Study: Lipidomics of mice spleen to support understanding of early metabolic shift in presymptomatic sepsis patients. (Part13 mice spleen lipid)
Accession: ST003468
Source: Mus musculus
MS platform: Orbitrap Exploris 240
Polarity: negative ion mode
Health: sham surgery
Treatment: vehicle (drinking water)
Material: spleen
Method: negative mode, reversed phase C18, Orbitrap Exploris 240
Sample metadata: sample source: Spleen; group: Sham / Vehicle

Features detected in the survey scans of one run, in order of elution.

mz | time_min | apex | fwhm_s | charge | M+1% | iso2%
801.126 | 9.59 | 1.4e5 | 13 | - | - | -
1048.014 | 9.59 | 1.2e5 | 11 | - | - | -
818.530 | 9.61 | 1.1e5 | 13 | 1 | 55 | -
774.544 | 9.62 | 4.6e5 | 11 | 1 | 48 | -
1095.220 | 9.62 | 1.2e5 | 9 | 1 | 94 | 93
981.224 | 9.64 | 1.2e5 | 10 | 1 | 95 | 94
802.127 | 9.64 | 1.0e5 | 11 | - | - | -
595.487 | 9.67 | 1.3e5 | 7 | - | - | -
595.099 | 9.67 | 1.2e5 | 11 | - | - | -
661.369 | 9.68 | 5.9e5 | 9 | 1 | 40 | 68
494.106 | 9.68 | 1.6e5 | 50 | - | - | -
697.346 | 9.68 | 1.6e5 | 7 | 1 | 42 | 95
834.527 | 9.68 | 1.4e5 | 10 | 1 | 59 | -
652.473 | 9.69 | 2.4e5 | 9 | 1 | 50 | -
810.526 | 9.69 | 1.6e5 | 11 | 1 | 49 | -
872.498 | 9.69 | 1.3e5 | 9 | 1 | 48 | -
671.398 | 9.70 | 5.0e5 | 8 | 1 | 39 | 35
492.109 | 9.70 | 1.9e5 | 52 | - | - | -
271.921 | 9.70 | 1.4e5 | 74 | - | - | -
896.498 | 9.70 | 1.0e5 | 9 | - | - | -
1029.157 | 9.70 | 9.9e4 | 9 | 1 | 50 | -
681.427 | 9.71 | 2.5e5 | 7 | 1 | 37 | -
776.556 | 9.73 | 2.2e5 | 14 | 1 | 45 | -
1013.089 | 9.74 | 2.5e5 | 7 | 1 | 81 | 93
1114.507 | 9.74 | 1.3e5 | 12 | 1 | 49 | -
1085.128 | 9.75 | 5.1e5 | 8 | 1 | 107 | 101
844.562 | 9.75 | 3.4e5 | 12 | 1 | 62 | 45
988.484 | 9.75 | 2.3e5 | 10 | 1 | 51 | -
938.553 | 9.75 | 1.3e5 | 10 | - | - | -
874.501 | 9.75 | 1.0e5 | 9 | 1 | 78 | -
493.242 | 9.76 | 5.6e5 | 72 | - | - | -
926.513 | 9.76 | 1.9e5 | 10 | 1 | 57 | 27
743.138 | 9.76 | 1.8e5 | 10 | 1 | 75 | -
1053.539 | 9.76 | 1.7e5 | 12 | 1 | 39 | -
906.555 | 9.76 | 1.6e5 | 11 | 1 | 58 | -
974.522 | 9.76 | 1.2e5 | 12 | 1 | 58 | -
1120.524 | 9.76 | 1.2e5 | 12 | - | - | -
848.498 | 9.76 | 1.1e5 | 12 | 1 | 55 | 60
877.213 | 9.76 | 1.1e5 | 10 | - | - | -
1045.517 | 9.76 | 1.0e5 | 11 | 1 | 65 | -
1056.472 | 9.76 | 1.0e5 | 12 | 1 | 48 | -
858.526 | 9.78 | 6.5e5 | 10 | 1 | 46 | 19
984.549 | 9.78 | 5.9e5 | 10 | 1 | 50 | 19
920.496 | 9.78 | 4.0e5 | 10 | 1 | 49 | -
990.566 | 9.78 | 2.5e5 | 12 | 1 | 56 | 21
912.550 | 9.78 | 1.4e5 | 12 | - | - | -
896.154 | 9.78 | 1.3e5 | 15 | - | - | -
507.121 | 9.78 | 1.1e5 | 11 | 1 | 51 | -
914.550 | 9.78 | 1.0e5 | 12 | 1 | 54 | -
1050.455 | 9.78 | 9.9e4 | 10 | 1 | 66 | 31
461.116 | 9.79 | 2.2e5 | 12 | - | - | -
593.122 | 9.79 | 1.9e5 | 12 | 1 | 60 | 35
939.562 | 9.79 | 1.0e5 | 11 | - | - | -
1052.535 | 9.80 | 3.0e5 | 12 | - | - | -
297.047 | 9.80 | 1.2e5 | 13 | - | - | -
968.571 | 9.80 | 1.1e5 | 11 | - | - | -
871.581 | 9.81 | 1.6e5 | 12 | 1 | 50 | -
898.577 | 9.82 | 2.4e5 | 14 | - | - | -
960.549 | 9.82 | 1.4e5 | 15 | 1 | 54 | -
895.154 | 9.83 | 1.9e5 | 24 | - | - | -
993.073 | 9.85 | 2.0e5 | 8 | 1 | 83 | 74
899.581 | 9.85 | 1.2e5 | 14 | 1 | 34 | -
963.119 | 9.86 | 4.6e5 | 9 | - | - | -
1037.119 | 9.86 | 3.6e5 | 9 | 1 | 84 | 70
1056.043 | 9.86 | 2.7e5 | 8 | 1 | 80 | 95
982.043 | 9.86 | 2.6e5 | 9 | 1 | 85 | 108
1027.160 | 9.86 | 2.4e5 | 27 | 1 | 56 | -
992.073 | 9.86 | 1.9e5 | 9 | - | - | -
997.076 | 9.86 | 1.2e5 | 13 | - | - | -
964.119 | 9.87 | 4.5e5 | 9 | 1 | 86 | 52
1048.012 | 9.87 | 3.9e5 | 9 | 1 | 68 | 64
1046.014 | 9.87 | 2.8e5 | 8 | 1 | 92 | -
977.152 | 9.87 | 1.8e5 | 9 | 1 | 79 | 70
816.555 | 9.87 | 1.5e5 | 9 | 1 | 54 | -
988.045 | 9.87 | 1.1e5 | 8 | 1 | 61 | 45
690.508 | 9.88 | 3.0e5 | 10 | 1 | 43 | 10
1071.167 | 9.88 | 2.7e5 | 9 | 1 | 104 | 90
1141.153 | 9.88 | 1.2e5 | 9 | 1 | 64 | 41
1075.164 | 9.88 | 1.0e5 | 9 | 1 | 50 | -
987.044 | 9.90 | 1.0e5 | 9 | - | - | -
1139.154 | 9.92 | 1.2e5 | 9 | 1 | 105 | -
968.104 | 9.94 | 1.5e5 | 10 | 1 | 57 | 52
947.178 | 9.94 | 1.0e5 | 17 | 1 | 92 | 73
736.528 | 9.96 | 2.0e5 | 11 | - | - | -
221.842 | 9.97 | 5.1e5 | 72 | - | - | -
793.554 | 9.97 | 2.9e5 | 22 | - | - | -
209.834 | 9.97 | 1.4e5 | 38 | - | - | -
207.837 | 10.04 | 4.8e5 | 36 | - | - | -
205.840 | 10.04 | 4.3e5 | 39 | - | - | -
303.939 | 10.04 | 1.3e5 | 31 | - | - | -
221.889 | 10.04 | 1.3e5 | 35 | - | - | -
748.528 | 10.06 | 5.9e5 | 11 | 1 | 44 | -
1097.198 | 10.06 | 1.6e5 | 9 | 1 | 89 | 85
1021.184 | 10.07 | 2.8e5 | 11 | 1 | 71 | -
255.822 | 10.07 | 2.1e5 | 36 | - | - | -
1019.181 | 10.07 | 2.1e5 | 9 | 1 | 90 | -
983.205 | 10.11 | 1.8e5 | 12 | 1 | 86 | 85
766.539 | 10.11 | 1.8e5 | 12 | 1 | 46 | -
1023.186 | 10.11 | 1.5e5 | 13 | 1 | 57 | -
743.139 | 10.12 | 2.1e5 | 13 | 1 | 66 | 64
608.526 | 10.14 | 1.0e5 | 9 | 1 | 51 | -
724.528 | 10.15 | 2.7e5 | 11 | 1 | 43 | -
1072.095 | 10.15 | 2.2e5 | 12 | - | - | -
1094.057 | 10.15 | 1.2e5 | 9 | - | - | -
1029.195 | 10.16 | 1.9e5 | 5 | - | - | -
1053.168 | 10.16 | 1.4e5 | 13 | 1 | 75 | 74
882.553 | 10.16 | 1.2e5 | 11 | 1 | 53 | -
898.578 | 10.17 | 6.6e5 | 12 | 1 | 50 | 16
876.145 | 10.17 | 6.6e5 | 8 | 1 | 82 | 50
1007.164 | 10.17 | 4.5e5 | 10 | 1 | 94 | 81
803.105 | 10.17 | 3.6e5 | 9 | 1 | 71 | 57
1079.188 | 10.17 | 3.6e5 | 9 | 1 | 99 | 84
1074.093 | 10.17 | 2.5e5 | 11 | 1 | 74 | 45
1030.191 | 10.17 | 2.3e5 | 7 | 1 | 55 | -
1003.170 | 10.17 | 2.0e5 | 10 | 1 | 75 | 68
772.594 | 10.17 | 1.7e5 | 9 | - | - | -
1001.172 | 10.17 | 1.7e5 | 9 | 1 | 92 | -
595.100 | 10.17 | 1.4e5 | 10 | - | - | -
1127.167 | 10.17 | 1.2e5 | 10 | 1 | 99 | 96
875.144 | 10.18 | 6.9e5 | 9 | - | - | -
820.562 | 10.18 | 2.5e5 | 12 | 1 | 49 | 40
1100.088 | 10.18 | 2.2e5 | 9 | 1 | 100 | 109
1073.095 | 10.18 | 1.9e5 | 11 | - | - | -
263.889 | 10.18 | 1.7e5 | 71 | - | - | -
1036.117 | 10.18 | 1.6e5 | 9 | 1 | 102 | 100
1092.059 | 10.18 | 1.5e5 | 9 | 1 | 98 | -
1136.065 | 10.18 | 1.3e5 | 11 | 1 | 99 | -
1090.507 | 10.18 | 1.0e5 | 11 | - | - | -
1011.152 | 10.18 | 9.8e4 | 10 | - | - | -
960.548 | 10.19 | 3.5e5 | 12 | 1 | 63 | 21
1028.536 | 10.19 | 2.1e5 | 12 | 1 | 48 | 24
966.565 | 10.19 | 1.9e5 | 12 | 1 | 62 | 22
1138.064 | 10.19 | 1.6e5 | 11 | 1 | 83 | 69
847.581 | 10.19 | 1.2e5 | 11 | - | - | -
888.550 | 10.19 | 1.1e5 | 11 | 1 | 58 | 47
1090.060 | 10.19 | 1.0e5 | 9 | 1 | 109 | -
341.049 | 10.20 | 2.8e5 | 74 | - | - | -
434.872 | 10.20 | 1.1e5 | 40 | - | - | -
223.839 | 10.24 | 1.1e5 | 38 | - | - | -
856.606 | 10.25 | 5.1e5 | 20 | 1 | 50 | 17
784.511 | 10.25 | 1.4e5 | 14 | - | - | -
953.122 | 10.26 | 1.7e5 | 11 | 1 | 75 | 73
219.845 | 10.27 | 7.6e5 | 72 | - | - | -
257.819 | 10.29 | 2.0e5 | 39 | - | - | -
508.876 | 10.29 | 1.1e5 | 38 | - | - | -
219.892 | 10.30 | 1.2e5 | 36 | - | - | -
1088.159 | 10.30 | 1.0e5 | 6 | 1 | 94 | 101
1139.154 | 10.31 | 1.7e5 | 9 | 1 | 93 | 94
1198.029 | 10.31 | 1.5e5 | 9 | 1 | 85 | 76
1196.031 | 10.31 | 1.1e5 | 8 | 1 | 105 | -
1187.134 | 10.31 | 9.9e4 | 11 | 1 | 95 | 94
774.544 | 10.36 | 1.4e5 | 13 | - | - | -
926.081 | 10.37 | 4.4e5 | 7 | - | - | -
928.079 | 10.37 | 4.3e5 | 7 | 1 | 68 | 55
936.110 | 10.37 | 2.5e5 | 8 | 1 | 92 | -
918.051 | 10.38 | 1.2e5 | 7 | 1 | 85 | 67
917.186 | 10.39 | 5.2e5 | 7 | 1 | 73 | 67
736.528 | 10.40 | 3.9e5 | 12 | 1 | 55 | 11
927.082 | 10.40 | 3.1e5 | 7 | - | - | -
977.157 | 10.40 | 2.9e5 | 6 | 1 | 85 | 68
1086.129 | 10.41 | 3.7e5 | 9 | 1 | 107 | -
988.045 | 10.41 | 3.6e5 | 6 | 1 | 86 | 59
904.152 | 10.41 | 3.5e5 | 8 | - | - | -
903.152 | 10.41 | 3.4e5 | 8 | - | - | -
905.151 | 10.41 | 3.2e5 | 6 | 1 | 48 | -
924.077 | 10.41 | 3.2e5 | 6 | 1 | 43 | -
996.082 | 10.41 | 3.2e5 | 7 | 1 | 66 | 72
986.047 | 10.41 | 3.1e5 | 6 | 1 | 83 | -
938.109 | 10.41 | 3.0e5 | 7 | 1 | 47 | 37
922.078 | 10.41 | 2.9e5 | 7 | 1 | 81 | -
1006.123 | 10.41 | 2.5e5 | 6 | 1 | 80 | 60
932.107 | 10.41 | 1.5e5 | 10 | - | - | -
934.107 | 10.41 | 1.3e5 | 5 | 1 | 84 | -
970.199 | 10.42 | 1.1e5 | 7 | - | - | -
343.995 | 10.42 | 1.0e5 | 9 | - | - | -
1023.202 | 10.44 | 1.8e5 | 10 | - | - | -
1112.103 | 10.44 | 1.2e5 | 6 | - | - | -
971.203 | 10.44 | 1.1e5 | 7 | - | - | -
943.183 | 10.44 | 1.1e5 | 8 | - | - | -
1142.083 | 10.45 | 4.6e5 | 18 | 1 | 63 | -
1085.127 | 10.45 | 3.3e5 | 10 | - | - | -
1146.084 | 10.45 | 2.0e5 | 24 | - | - | -
817.157 | 10.46 | 8.3e5 | 8 | 1 | 83 | 78
907.207 | 10.46 | 7.0e5 | 7 | 1 | 82 | 71
1070.144 | 10.46 | 1.9e5 | 12 | - | - | -
1152.127 | 10.46 | 1.9e5 | 16 | - | - | -
1138.143 | 10.46 | 1.7e5 | 14 | - | - | -
729.107 | 10.46 | 1.6e5 | 8 | - | - | -
790.615 | 10.46 | 1.4e5 | 6 | - | - | -
985.203 | 10.46 | 1.4e5 | 5 | - | - | -
889.195 | 10.46 | 1.3e5 | 7 | 1 | 80 | -
1158.149 | 10.46 | 1.3e5 | 6 | - | - | -
967.192 | 10.47 | 3.5e5 | 8 | 1 | 55 | 34
1022.211 | 10.47 | 3.3e5 | 15 | - | - | -
762.567 | 10.47 | 2.9e5 | 8 | 1 | 59 | -
1088.125 | 10.47 | 2.9e5 | 8 | 1 | 64 | -
727.107 | 10.47 | 2.5e5 | 7 | - | - | -
1169.118 | 10.47 | 2.1e5 | 12 | - | - | -
1177.150 | 10.47 | 2.0e5 | 11 | - | - | -
789.612 | 10.47 | 1.6e5 | 13 | - | - | -
